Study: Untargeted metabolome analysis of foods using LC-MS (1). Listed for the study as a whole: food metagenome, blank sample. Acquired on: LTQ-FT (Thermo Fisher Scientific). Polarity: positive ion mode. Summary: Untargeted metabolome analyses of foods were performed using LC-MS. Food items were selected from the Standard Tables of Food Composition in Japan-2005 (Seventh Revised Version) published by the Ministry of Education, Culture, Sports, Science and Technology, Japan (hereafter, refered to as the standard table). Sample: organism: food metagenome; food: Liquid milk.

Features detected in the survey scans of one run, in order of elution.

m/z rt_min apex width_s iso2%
723.194 11.33 2.6e7 7 6
381.079 11.33 9.7e6 9 4
707.220 11.33 9.1e6 7 4
365.106 11.33 8.4e5 9 -
1065.316 11.33 5.0e5 6 18
418.156 11.33 4.8e5 7 -
558.180 11.35 1.7e6 7 2
783.219 11.35 7.3e5 7 8
546.204 11.48 7.8e5 17 3
258.110 11.55 2.9e6 11 1
258.110 11.66 2.7e6 12 -
685.219 11.66 2.5e6 23 5
685.238 11.68 4.9e7 30 5
667.228 11.73 3.8e6 35 4
490.177 11.73 1.0e6 18 2
649.220 11.73 5.6e5 36 6
456.183 11.80 6.5e5 10 -
783.216 11.88 2.3e6 18 5
441.101 11.88 6.3e5 17 2
723.193 11.96 1.6e6 65 -
474.193 12.01 1.3e6 12 2
564.213 12.42 1.4e6 17 3
204.123 13.42 4.9e5 7 -
437.972 13.47 5.9e5 10 5
685.238 14.33 6.6e5 184 -
361.062 18.75 5.9e5 7 -
616.101 35.06 7.8e5 15 -
615.851 35.06 5.4e5 15 -
493.083 35.09 4.8e5 15 -
681.845 35.19 9.7e5 12 -
681.595 35.19 5.4e5 12 -
706.334 35.54 6.8e5 12 -
706.084 35.54 4.6e5 10 -
599.281 36.37 6.0e5 11 -
642.824 36.37 4.4e5 11 -
377.145 38.22 5.5e5 15 1
1037.521 39.75 5.1e5 11 -
1024.193 39.97 4.1e5 11 -
1050.849 40.20 6.7e5 11 -
1037.521 40.41 5.8e5 11 -
859.424 40.48 4.6e5 11 -
710.341 40.61 5.8e5 11 -
886.302 41.22 1.8e6 13 -
1063.560 41.22 1.7e6 11 -
1063.361 41.22 1.6e6 11 -
1063.761 41.22 1.4e6 11 -
886.136 41.22 1.2e6 13 -
1063.163 41.22 9.8e5 11 -
1063.963 41.22 8.0e5 11 -
462.271 41.38 8.0e5 13 -
546.772 41.81 1.3e6 11 -
845.411 42.52 1.8e6 11 -
660.369 42.55 7.8e5 10 -
915.283 42.74 3.5e6 11 -
915.483 42.74 3.2e6 11 -
915.084 42.74 2.5e6 11 -
915.684 42.74 2.3e6 11 -
915.886 42.74 1.2e6 11 -
914.886 42.74 9.1e5 11 -
1143.859 42.74 8.0e5 11 -
1143.609 42.74 6.3e5 9 -
901.079 42.81 9.3e5 9 9
900.879 42.81 7.8e5 9 5
901.280 42.81 7.5e5 13 -
901.481 42.81 5.4e5 11 -
566.515 42.90 2.2e6 15 -
566.917 42.90 9.6e5 15 -
566.716 42.93 1.7e6 15 -
566.315 42.93 1.3e6 13 -
707.894 42.93 8.9e5 13 -
707.644 42.93 4.8e5 13 -
511.806 43.08 4.4e5 11 -
797.647 43.47 1.9e6 18 -
664.707 43.47 1.5e6 18 -
664.873 43.50 1.9e6 18 -
797.447 43.50 1.5e6 18 -
797.848 43.50 1.5e6 18 -
665.208 43.50 9.2e5 16 -
798.049 43.50 9.0e5 16 -
664.541 43.50 6.8e5 18 -
797.248 43.50 6.1e5 14 -
1252.077 43.78 9.3e5 16 -
876.556 43.78 8.5e5 16 -
1007.505 43.78 7.1e5 11 -
1251.934 43.81 1.1e6 16 -
1252.220 43.81 8.4e5 13 -
1095.569 43.81 8.3e5 15 -
876.756 43.81 7.5e5 16 -
1095.320 43.81 6.1e5 16 -
797.142 43.81 5.7e5 18 -
1251.793 43.83 1.2e6 15 -
876.656 43.83 9.8e5 16 5
1251.650 43.83 7.4e5 16 -
1095.695 43.83 7.3e5 16 -
797.052 43.83 7.0e5 16 -
876.457 43.83 6.6e5 16 -
973.840 43.83 4.6e5 18 -
1251.508 43.83 4.1e5 15 -
1095.445 43.87 7.5e5 16 -
796.961 43.87 5.8e5 16 -
